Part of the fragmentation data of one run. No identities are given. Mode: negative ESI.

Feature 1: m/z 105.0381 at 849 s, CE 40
[58.0290, 4]
[60.0125, 4]
[61.0204, 43]
[76.0397, 100]
[105.0383, 40]

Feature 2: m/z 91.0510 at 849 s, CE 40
[73.0627, 1]
[74.0239, 1]
[82.9851, 1]
[91.0511, 100]

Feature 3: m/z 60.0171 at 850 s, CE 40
[60.0171, 100]

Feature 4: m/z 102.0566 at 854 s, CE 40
[60.0171, 50]
[61.0204, 51]
[74.0249, 82]
[75.0363, 100]
[76.0397, 79]

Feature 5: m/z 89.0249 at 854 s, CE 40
[53.5409, 2]
[58.1271, 2]
[63.3943, 2]
[71.0138, 3]
[74.1355, 2]
[76.5296, 2]
[87.0092, 3]
[89.0249, 100]

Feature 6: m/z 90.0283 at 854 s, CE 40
[55.0497, 2]
[72.0172, 5]
[84.1112, 2]
[87.0846, 2]
[88.0127, 4]
[90.0283, 100]

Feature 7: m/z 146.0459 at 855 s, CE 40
[102.0568, 100]
[128.0353, 49]
[146.0455, 35]

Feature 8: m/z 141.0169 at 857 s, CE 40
[59.0137, 100]

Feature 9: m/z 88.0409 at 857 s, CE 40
[50.4147, 1]
[58.2067, 1]
[71.0141, 2]
[75.1122, 2]
[88.0409, 100]

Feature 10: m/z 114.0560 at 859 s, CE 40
[68.0505, 1]
[114.0560, 100]

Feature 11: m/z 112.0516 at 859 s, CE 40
[68.0015, 3]
[112.0516, 100]

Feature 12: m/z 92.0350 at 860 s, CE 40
[55.9827, 1]
[57.9335, 2]
[61.0205, 2]
[74.0238, 2]
[92.0351, 100]

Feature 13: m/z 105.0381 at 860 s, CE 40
[58.0289, 5]
[60.0126, 3]
[61.0204, 47]
[76.0397, 100]
[105.0380, 42]

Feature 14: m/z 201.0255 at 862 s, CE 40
[59.0137, 100]
[157.0357, 9]
[201.0253, 3]

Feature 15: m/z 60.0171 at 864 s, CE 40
[60.0171, 100]

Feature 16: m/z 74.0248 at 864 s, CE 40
[57.9932, 3]
[59.7708, 1]
[74.0248, 100]

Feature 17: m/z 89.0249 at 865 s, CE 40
[63.1987, 3]
[70.2581, 3]
[70.7641, 3]
[71.0137, 4]
[89.0249, 100]

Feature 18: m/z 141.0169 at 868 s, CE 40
[59.0137, 100]

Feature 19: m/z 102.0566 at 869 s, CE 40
[60.0170, 32]
[61.0204, 50]
[74.0249, 100]
[75.0363, 95]
[76.0397, 73]

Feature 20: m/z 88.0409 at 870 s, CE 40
[50.8548, 1]
[60.0480, 2]
[62.5030, 1]
[62.7889, 1]
[71.1490, 1]
[88.0408, 100]

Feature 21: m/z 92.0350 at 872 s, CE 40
[55.6733, 2]
[61.0205, 3]
[63.3692, 2]
[71.8224, 2]
[75.2560, 2]
[92.0351, 100]

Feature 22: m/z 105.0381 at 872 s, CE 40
[58.0288, 6]
[60.0128, 3]
[61.0204, 45]
[76.0397, 100]
[105.0382, 44]

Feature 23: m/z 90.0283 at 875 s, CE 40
[54.4071, 2]
[57.6609, 2]
[59.7190, 3]
[83.2657, 3]
[90.0283, 100]

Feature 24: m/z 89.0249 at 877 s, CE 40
[50.7657, 2]
[56.3012, 2]
[61.5080, 2]
[64.7913, 2]
[73.7078, 2]
[89.0249, 100]

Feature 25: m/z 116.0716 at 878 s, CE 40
[51.3375, 1]
[69.2680, 1]
[78.2405, 1]
[78.3312, 1]
[116.0716, 100]

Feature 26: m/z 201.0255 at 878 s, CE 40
[59.0137, 100]
[157.0355, 9]

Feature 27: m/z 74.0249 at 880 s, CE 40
[50.2700, 1]
[54.4350, 1]
[57.9933, 2]
[66.2278, 1]
[67.4361, 1]
[72.1450, 2]
[74.0248, 100]

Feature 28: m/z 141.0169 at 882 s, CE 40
[59.0136, 100]

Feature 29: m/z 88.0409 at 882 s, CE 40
[51.9610, 1]
[66.0664, 1]
[74.0801, 1]
[79.9713, 1]
[88.0409, 100]

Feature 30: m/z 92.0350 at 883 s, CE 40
[50.9149, 2]
[74.0240, 3]
[74.9563, 2]
[90.0201, 2]
[92.0351, 100]

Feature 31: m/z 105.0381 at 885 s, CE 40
[58.0288, 4]
[60.0126, 4]
[61.0205, 46]
[76.0398, 100]
[105.0383, 42]

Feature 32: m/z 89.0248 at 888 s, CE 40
[54.3221, 3]
[56.4602, 3]
[60.4531, 2]
[63.3336, 3]
[89.0249, 100]

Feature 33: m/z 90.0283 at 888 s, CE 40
[66.7967, 2]
[70.7032, 2]
[71.0619, 2]
[72.3579, 2]
[90.0283, 100]

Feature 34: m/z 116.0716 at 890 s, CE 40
[54.5618, 1]
[56.2038, 1]
[58.1953, 1]
[66.1533, 1]
[116.0717, 100]

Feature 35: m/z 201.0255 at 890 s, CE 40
[59.0137, 100]
[157.0359, 9]
[201.0257, 4]

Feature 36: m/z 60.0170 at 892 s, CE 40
[60.0171, 100]

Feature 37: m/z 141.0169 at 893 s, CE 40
[59.0136, 100]

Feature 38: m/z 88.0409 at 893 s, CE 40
[56.0682, 2]
[60.3828, 2]
[60.6797, 2]
[66.7672, 2]
[88.0408, 100]

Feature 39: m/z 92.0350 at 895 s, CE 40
[61.0205, 2]
[61.9097, 2]
[78.9801, 2]
[92.0351, 100]

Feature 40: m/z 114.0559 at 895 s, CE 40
[114.0560, 100]

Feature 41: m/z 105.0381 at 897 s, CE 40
[61.0204, 52]
[76.0397, 100]
[105.0381, 45]

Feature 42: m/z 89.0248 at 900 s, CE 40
[51.9829, 3]
[58.0776, 3]
[58.0811, 3]
[89.0248, 100]

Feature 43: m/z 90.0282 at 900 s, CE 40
[50.5779, 2]
[63.9640, 2]
[64.0796, 2]
[73.7504, 2]
[80.3989, 2]
[83.7173, 2]
[90.0283, 100]

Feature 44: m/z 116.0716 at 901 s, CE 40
[95.1184, 1]
[99.6856, 1]
[113.3967, 1]
[116.0716, 100]

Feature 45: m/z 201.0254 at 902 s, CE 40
[59.0137, 100]
[157.0355, 10]
[201.0257, 3]

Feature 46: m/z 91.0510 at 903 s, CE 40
[73.2990, 2]
[80.1966, 1]
[83.7146, 1]
[91.0511, 100]

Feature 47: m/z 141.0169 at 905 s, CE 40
[59.0137, 100]

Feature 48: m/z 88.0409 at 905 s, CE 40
[50.3821, 1]
[55.8296, 1]
[59.2030, 1]
[88.0409, 100]

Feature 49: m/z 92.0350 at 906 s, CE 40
[51.8751, 2]
[53.7050, 2]
[56.4387, 2]
[57.6769, 2]
[58.2209, 2]
[61.0203, 3]
[68.8732, 2]
[84.1162, 2]
[92.0351, 100]

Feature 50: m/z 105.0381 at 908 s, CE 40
[58.0288, 3]
[61.0204, 49]
[76.0397, 100]
[105.0381, 38]

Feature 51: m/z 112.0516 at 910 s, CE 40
[68.0016, 3]
[112.0516, 100]

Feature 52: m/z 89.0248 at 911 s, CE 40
[57.4798, 2]
[68.1710, 2]
[84.2189, 3]
[89.0249, 100]

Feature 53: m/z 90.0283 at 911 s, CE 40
[50.9986, 2]
[51.4146, 2]
[63.8043, 2]
[70.7653, 2]
[72.0173, 2]
[90.0283, 100]

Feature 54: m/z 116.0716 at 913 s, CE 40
[50.9126, 1]
[60.5242, 1]
[65.4889, 1]
[83.3872, 1]
[88.2767, 1]
[102.4374, 1]
[109.8121, 1]
[116.0717, 100]

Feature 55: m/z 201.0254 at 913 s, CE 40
[59.0137, 100]
[157.0357, 11]

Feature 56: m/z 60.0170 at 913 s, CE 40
[60.0171, 100]

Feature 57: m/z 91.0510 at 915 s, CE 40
[55.9224, 1]
[89.0158, 1]
[91.0511, 100]

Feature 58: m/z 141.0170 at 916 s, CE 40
[59.0137, 100]

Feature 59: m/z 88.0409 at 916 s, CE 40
[87.8152, 2]
[88.0408, 100]

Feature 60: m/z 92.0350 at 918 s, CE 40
[53.7562, 2]
[53.8048, 2]
[57.4960, 2]
[59.4511, 2]
[72.3910, 2]
[73.6121, 3]
[74.0242, 2]
[92.0351, 100]

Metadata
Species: Mus musculus
Instrument: Thermo Q Exactive Orbitrap
Preparation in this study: Organoids washed in PBS, flash-frozen; extracted with 80% methanol and freeze-thaw, speedvac dried, resuspended in 80% acetonitrile; HILIC (XBridge BEH Amide) Q Exactive Orbitrap, polarity switching, m/z 60-900, data-dependent MS2.
Genotype: wild type
Material: embryonic stem cell derived eye organoids
Extract: 80% methanol
Strain: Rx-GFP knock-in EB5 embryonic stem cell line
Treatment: none (no isotopic labeling)
Study: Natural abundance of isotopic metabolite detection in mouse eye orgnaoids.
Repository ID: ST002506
